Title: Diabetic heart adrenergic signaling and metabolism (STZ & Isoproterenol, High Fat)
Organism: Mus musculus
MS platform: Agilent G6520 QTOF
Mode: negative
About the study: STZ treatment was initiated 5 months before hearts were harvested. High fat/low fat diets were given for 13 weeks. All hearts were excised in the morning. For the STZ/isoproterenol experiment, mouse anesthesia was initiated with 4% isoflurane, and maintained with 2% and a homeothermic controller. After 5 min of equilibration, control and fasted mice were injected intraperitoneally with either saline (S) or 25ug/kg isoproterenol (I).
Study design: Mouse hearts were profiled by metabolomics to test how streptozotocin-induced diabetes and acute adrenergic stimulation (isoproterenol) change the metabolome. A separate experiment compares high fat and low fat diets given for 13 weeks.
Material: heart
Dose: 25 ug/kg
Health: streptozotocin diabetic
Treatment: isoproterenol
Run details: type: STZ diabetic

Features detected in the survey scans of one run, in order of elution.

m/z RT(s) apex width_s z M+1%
208.065 1806 9.7e2 46 - -
380.965 1806 8.0e2 56 - -
801.460 1807 8.4e2 8 - -
846.490 1808 1.5e3 59 - -
407.146 1808 1.0e3 39 - -
285.092 1810 1.1e3 47 - -
821.451 1810 8.6e2 38 1 84
785.466 1810 7.8e2 55 - -
227.194 1812 1.1e3 75 - -
247.042 1813 1.1e3 22 - -
745.488 1814 9.0e2 9 - -
834.543 1816 1.1e3 27 - -
289.049 1817 1.1e3 16 - -
777.533 1818 7.8e2 9 - -
257.917 1820 9.8e2 24 - -
817.561 1820 8.6e2 21 - -
791.539 1821 2.0e3 101 - -
853.255 1822 9.2e2 49 - -
407.147 1823 1.2e3 122 - -
822.446 1823 8.2e2 23 - -
813.528 1824 2.9e3 58 - -
787.498 1824 1.2e3 16 - -
442.125 1824 1.1e3 62 - -
289.050 1824 9.3e2 4 - -
138.937 1824 7.8e2 109 - -
805.495 1825 8.3e2 28 - -
233.037 1826 1.0e3 55 - -
777.457 1827 1.1e3 16 - -
336.887 1830 8.0e2 10 - -
601.222 1830 7.9e2 51 - -
779.470 1832 3.2e3 205 - -
810.496 1832 9.5e2 36 - -
230.979 1832 8.1e2 42 - -
791.529 1833 1.8e3 10 - -
768.525 1833 1.2e3 29 - -
285.091 1835 1.2e3 23 - -
817.561 1835 8.8e2 20 - -
821.550 1836 1.1e3 40 - -
814.525 1838 1.6e3 77 - -
772.510 1838 1.2e3 16 - -
802.511 1838 1.0e3 11 - -
834.553 1838 9.8e2 56 - -
275.100 1838 8.9e2 36 - -
801.464 1838 8.4e2 10 - -
592.350 1839 1.1e3 66 - -
769.479 1840 1.3e3 38 - -
787.481 1840 8.8e2 7 - -
331.258 1841 1.8e3 74 - -
465.115 1841 1.5e3 233 1 43
257.918 1841 1.0e3 12 - -
804.520 1842 8.4e2 21 - -
778.499 1842 8.2e2 11 - -
847.508 1843 8.9e2 7 - -
282.245 1844 1.2e3 32 - -
866.558 1845 1.8e3 207 - -
777.454 1845 1.1e3 14 - -
743.525 1845 8.4e2 26 - -
833.564 1847 2.5e3 228 - -
802.523 1847 1.1e3 19 - -
177.035 1848 7.8e2 13 - -
778.515 1849 8.7e2 9 - -
289.050 1851 1.0e3 9 - -
593.354 1852 8.9e2 49 - -
787.478 1852 8.4e2 43 - -
863.543 1853 2.4e3 73 - -
801.457 1853 1.1e3 97 - -
928.538 1853 8.3e2 39 1 69
316.871 1854 8.4e2 27 - -
732.530 1855 8.1e2 12 - -
805.492 1856 1.1e3 20 - -
227.194 1856 9.4e2 61 - -
479.290 1856 7.8e2 78 - -
817.569 1857 8.5e2 8 - -
303.224 1858 1.1e3 43 - -
761.463 1858 8.4e2 81 - -
780.475 1860 1.7e3 184 - -
592.851 1860 7.9e2 41 - -
233.038 1861 9.4e2 40 - -
828.531 1862 9.5e2 57 - -
802.519 1863 1.0e3 28 - -
711.922 1863 8.6e2 71 - -
769.492 1864 1.5e3 28 - -
804.492 1864 7.8e2 8 - -
232.995 1865 8.5e2 31 - -
241.210 1866 8.2e2 67 - -
256.228 1868 1.1e3 6 - -
890.542 1869 9.2e2 54 - -
336.889 1869 8.6e2 15 - -
778.511 1870 8.0e2 5 - -
822.549 1871 1.0e3 34 - -
780.482 1872 1.3e3 22 - -
732.527 1872 1.0e3 6 - -
253.208 1872 9.0e2 20 - -
805.480 1873 1.0e3 49 - -
777.497 1873 9.2e2 9 - -
684.583 1873 8.2e2 65 1 39
797.525 1874 8.9e2 17 - -
778.522 1875 1.3e3 10 - -
847.538 1875 1.0e3 8 - -
807.451 1875 7.8e2 15 - -
592.553 1876 1.1e3 52 - -
259.913 1876 7.9e2 45 - -
285.218 1877 8.8e2 16 - -
406.148 1878 2.7e3 218 - -
839.542 1878 2.0e3 59 - -
247.039 1878 1.4e3 36 - -
289.051 1878 9.8e2 59 - -
701.489 1879 8.7e2 29 - -
804.479 1880 9.7e2 16 - -
819.567 1881 2.7e3 171 - -
603.945 1881 1.5e3 108 - -
247.037 1881 1.1e3 11 - -
791.529 1881 1.1e3 26 - -
780.471 1884 1.1e3 6 - -
592.552 1885 1.0e3 20 - -
828.521 1885 8.7e2 19 - -
303.224 1886 1.2e3 39 - -
913.558 1886 1.1e3 54 - -
830.490 1887 8.5e2 16 - -
282.243 1888 1.1e3 35 - -
519.093 1888 9.5e2 14 - -
777.514 1888 9.2e2 12 - -
674.470 1889 1.1e3 84 - -
285.090 1889 1.1e3 28 - -
479.164 1889 9.5e2 175 - -
781.481 1889 8.3e2 56 - -
743.518 1889 8.2e2 26 - -
838.539 1890 3.7e3 76 - -
780.489 1890 1.0e3 16 - -
889.560 1890 9.1e2 35 - -
732.523 1891 1.3e3 40 - -
331.258 1892 1.7e3 155 - -
805.473 1892 1.2e3 21 - -
673.464 1894 2.3e3 98 - -
744.535 1894 1.1e3 93 - -
316.873 1894 1.0e3 41 - -
759.548 1894 8.9e2 42 - -
802.538 1894 8.0e2 10 - -
1023.336 1895 1.5e3 68 - -
233.038 1896 1.0e3 13 - -
830.482 1896 1.0e3 13 - -
285.214 1896 8.7e2 19 - -
777.522 1897 1.2e3 12 - -
282.243 1897 1.1e3 21 - -
778.527 1897 1.1e3 29 - -
227.195 1897 8.1e2 26 - -
797.529 1898 1.1e3 36 - -
1026.338 1898 8.8e2 33 - -
763.489 1900 1.2e3 34 - -
702.493 1900 8.5e2 7 - -
275.099 1900 7.9e2 39 - -
177.036 1902 9.7e2 46 - -
247.040 1904 1.1e3 28 - -
232.994 1904 9.7e2 38 - -
675.465 1904 8.7e2 35 - -
796.531 1905 2.6e3 126 - -
769.512 1905 1.8e3 93 - -
1024.341 1905 1.3e3 64 1 92
759.546 1905 9.7e2 36 - -
257.917 1906 1.0e3 64 - -
830.474 1908 1.1e3 12 - -
751.521 1909 1.8e3 164 - -
770.510 1909 1.5e3 71 - -
208.065 1909 1.0e3 65 - -
253.210 1910 8.3e2 89 - -
303.224 1912 1.5e3 43 - -
771.510 1912 8.5e2 84 - -
732.519 1913 1.4e3 29 - -
271.090 1913 8.0e2 42 - -
809.567 1914 1.1e3 9 - -
695.446 1914 9.3e2 68 - -
807.459 1914 7.8e2 34 - -
768.515 1915 3.1e3 125 - -
700.494 1915 1.8e3 145 - -
285.217 1915 8.5e2 9 - -
711.922 1915 8.4e2 79 - -
758.548 1917 1.7e3 107 - -
1159.966 1917 1.0e3 254 - -
745.460 1918 9.6e2 8 - -
848.548 1918 9.0e2 44 - -
755.472 1918 8.0e2 6 - -
732.512 1922 1.0e3 32 - -
1121.993 1922 8.7e2 206 - -
248.966 1923 1.4e3 143 - -
885.527 1925 2.8e3 51 1 56
675.474 1925 1.0e3 24 - -
862.535 1925 9.8e2 21 - -
786.490 1925 7.9e2 82 - -
804.457 1926 2.0e3 55 - -
120.034 1926 9.7e2 18 - -
759.542 1926 8.4e2 8 - -
745.471 1928 9.9e2 8 - -
805.464 1929 1.3e3 67 - -
227.193 1930 8.1e2 33 - -
766.512 1931 1.8e3 87 - -
797.527 1932 9.9e2 59 1 56
832.529 1932 8.2e2 6 - -
257.915 1932 7.8e2 18 - -
854.554 1934 8.1e2 9 - -
702.490 1935 9.8e2 9 - -
327.224 1936 1.6e3 73 1 26
253.207 1937 8.9e2 7 - -
770.520 1940 1.1e3 17 - -
830.471 1941 1.7e3 72 - -
702.484 1941 1.2e3 90 - -
873.566 1941 9.6e2 50 - -
247.037 1942 1.0e3 5 - -
253.210 1942 9.5e2 37 - -
755.468 1943 1.3e3 95 1 47
724.483 1943 8.1e2 45 - -
289.048 1944 1.1e3 17 - -
208.066 1944 9.6e2 8 - -
601.219 1944 7.8e2 81 - -
233.036 1945 1.1e3 30 - -
674.467 1945 9.4e2 24 - -
725.502 1946 1.3e3 6 - -
271.091 1946 8.8e2 45 - -
275.097 1946 8.6e2 16 - -
232.993 1947 9.7e2 13 - -
762.501 1947 9.0e2 17 - -
208.062 1947 8.2e2 6 - -
762.495 1949 9.2e2 55 - -
593.351 1949 8.3e2 19 - -
725.506 1951 1.2e3 45 - -
422.218 1951 8.2e2 125 - -
701.480 1952 2.0e3 102 - -
831.475 1952 1.0e3 63 - -
330.243 1952 8.9e2 39 - -
247.039 1953 1.1e3 11 - -
284.258 1953 1.0e3 33 - -
703.479 1953 1.0e3 97 - -
763.488 1954 8.2e2 30 - -
329.241 1955 2.6e3 91 - -
804.459 1955 1.6e3 23 - -
938.976 1956 1.0e3 111 - -
257.917 1956 9.3e2 26 - -
834.524 1956 8.7e2 5 - -
759.540 1956 8.3e2 30 - -
654.535 1958 9.3e2 20 - -
289.051 1959 8.8e2 7 - -
753.456 1960 7.8e2 16 - -
275.099 1962 8.0e2 52 - -
832.478 1963 1.0e3 26 - -
391.277 1964 9.7e2 97 - -
303.223 1965 9.7e2 19 - -
673.466 1967 1.3e3 36 - -
770.525 1967 9.6e2 37 - -
938.983 1967 9.4e2 17 - -
519.100 1967 8.3e2 24 - -
781.489 1968 9.4e2 46 - -
248.966 1970 1.2e3 26 - -
745.465 1971 1.3e3 73 - -
873.573 1971 1.3e3 75 - -
232.994 1971 8.7e2 21 - -
834.522 1973 8.5e2 23 - -
809.562 1974 1.7e3 113 - -
779.530 1974 1.0e3 35 - -
876.587 1974 8.4e2 46 - -
805.463 1975 9.8e2 19 - -
715.493 1977 2.5e3 52 - -
289.051 1977 1.1e3 46 - -
233.036 1977 8.9e2 15 - -
120.034 1978 9.8e2 69 - -
601.217 1978 9.6e2 40 - -
897.584 1979 1.8e3 74 - -
798.516 1979 1.0e3 38 - -
303.225 1979 9.9e2 47 - -
136.932 1979 9.0e2 44 - -
465.122 1980 9.5e2 8 - -
442.123 1981 1.2e3 141 - -
593.555 1981 1.0e3 122 - -
679.484 1982 8.9e2 38 - -
832.470 1982 7.8e2 8 - -
740.505 1983 4.1e3 54 - -
668.558 1983 8.4e2 74 - -
854.550 1983 7.9e2 31 - -
654.537 1984 8.7e2 12 - -
872.568 1985 3.6e3 125 - -
684.581 1985 8.6e2 72 1 66
840.550 1986 2.3e3 141 - -
741.507 1986 1.9e3 51 1 48
271.091 1986 8.4e2 8 - -
702.491 1987 8.6e2 38 - -
808.560 1989 2.9e3 112 - -
285.091 1989 1.3e3 40 - -
695.459 1989 8.3e2 62 - -
592.552 1990 1.9e3 147 - -
807.474 1990 8.2e2 10 - -
779.536 1992 9.8e2 5 - -
277.208 1992 7.9e2 15 - -
780.529 1994 1.0e3 57 - -
327.224 1995 9.6e2 44 - -
682.569 1995 9.0e2 53 - -
188.934 1996 8.3e2 10 - -
331.256 1997 1.2e3 14 - -
841.555 1998 1.4e3 86 - -
654.462 1998 1.3e3 37 - -
233.038 1998 9.9e2 12 - -
756.477 1998 8.2e2 15 - -
802.540 1999 1.1e3 33 - -
654.536 1999 1.0e3 13 - -
752.527 1999 8.0e2 37 - -
325.025 1999 7.9e2 15 - -
256.229 2001 1.5e3 149 - -
781.488 2001 9.8e2 26 - -
677.511 2006 7.8e2 33 - -
303.226 2007 7.8e2 20 - -
779.533 2008 8.6e2 24 - -
991.930 2009 9.4e2 422 - -
670.570 2009 8.9e2 19 - -
770.543 2010 1.3e3 28 - -
758.512 2012 9.3e2 16 - -
232.997 2014 1.0e3 11 - -
677.515 2014 9.2e2 28 - -
752.518 2014 8.4e2 11 - -
275.098 2014 8.3e2 14 - -
232.917 2015 8.0e2 25 - -
842.532 2015 9.6e2 20 1 52
257.918 2015 8.7e2 60 - -
230.979 2016 8.8e2 55 - -
676.505 2018 2.3e3 107 - -
752.525 2019 9.5e2 5 - -
880.567 2019 8.8e2 29 1 68
785.567 2021 1.5e3 15 - -
684.579 2021 9.4e2 25 - -
407.144 2021 8.8e2 15 - -
804.548 2021 8.2e2 10 1 74
693.955 2022 8.1e2 133 - -
866.545 2024 2.0e3 66 - -
247.040 2024 1.3e3 46 - -
864.555 2024 1.3e3 41 - -
721.469 2024 1.0e3 8 - -
841.531 2024 9.6e2 30 - -
762.504 2025 9.6e2 18 - -
828.965 2025 9.2e2 11 - -
848.571 2027 2.8e3 102 - -
770.549 2027 1.6e3 58 - -
282.243 2027 1.2e3 15 - -
285.094 2028 1.2e3 5 - -
768.533 2028 1.2e3 77 - -
873.598 2029 8.1e2 7 - -
880.569 2030 9.1e2 55 - -
771.549 2030 9.0e2 54 - -
824.543 2030 8.4e2 58 - -
865.556 2031 8.3e2 57 - -
753.497 2031 8.0e2 4 - -
785.567 2032 1.6e3 52 - -
721.463 2032 1.3e3 73 - -
867.545 2032 1.0e3 70 - -
804.552 2032 9.9e2 27 - -
849.577 2032 9.5e2 77 - -
878.567 2032 8.1e2 39 - -
786.547 2034 8.3e2 24 - -
784.564 2035 2.8e3 80 - -
248.966 2035 1.4e3 94 - -
817.557 2035 1.1e3 56 - -
247.036 2036 1.3e3 30 - -
208.063 2036 9.0e2 10 - -
766.522 2037 1.2e3 15 - -
677.504 2038 8.1e2 8 - -
682.567 2039 1.1e3 34 - -
465.116 2039 1.1e3 32 - -
422.220 2039 8.7e2 46 - -
906.602 2039 8.4e2 34 - -
840.531 2040 1.6e3 29 - -
725.498 2041 3.9e3 91 - -
136.887 2041 8.8e2 25 - -
842.526 2042 1.1e3 49 1 46
769.537 2042 9.6e2 28 - -
823.546 2043 2.1e3 79 - -
959.951 2043 1.5e3 345 - -
762.510 2043 9.5e2 12 - -
854.561 2045 8.8e2 59 - -
198.952 2047 8.2e2 9 - -
325.023 2048 8.6e2 47 - -
249.027 2049 8.2e2 27 - -
758.496 2050 9.9e2 39 - -
271.091 2050 8.5e2 75 - -
683.565 2051 9.2e2 10 - -
367.234 2052 8.6e2 31 - -
280.976 2052 7.9e2 4 - -
753.515 2053 9.5e2 27 - -
781.535 2054 9.8e2 9 - -
702.489 2054 8.1e2 7 - -
805.566 2058 8.0e2 43 - -
802.556 2060 9.3e2 52 - -
391.278 2061 1.1e3 43 - -
770.547 2062 1.4e3 27 - -
208.065 2064 1.1e3 70 - -
909.584 2064 9.3e2 39 - -
781.528 2064 7.8e2 24 - -
289.050 2065 9.5e2 9 - -
828.971 2066 1.2e3 26 - -
654.517 2068 2.8e3 25 - -
753.523 2069 9.0e2 8 - -
871.591 2070 1.1e3 8 - -
325.020 2071 7.9e2 13 - -
232.916 2072 1.2e3 60 - -
600.494 2073 8.6e2 16 - -
703.486 2073 8.3e2 31 - -
681.553 2074 1.1e3 45 - -
247.037 2076 1.7e3 32 - -
907.603 2076 8.2e2 66 - -
658.553 2079 8.3e2 11 - -
443.120 2080 2.0e3 177 - -
781.541 2084 9.6e2 8 - -
866.557 2084 7.8e2 15 - -
849.574 2084 7.8e2 7 - -
465.119 2085 1.1e3 18 - -
679.494 2085 1.0e3 19 - -
746.500 2085 9.3e2 19 - -
289.049 2086 8.6e2 4 - -
818.547 2091 9.6e2 50 - -
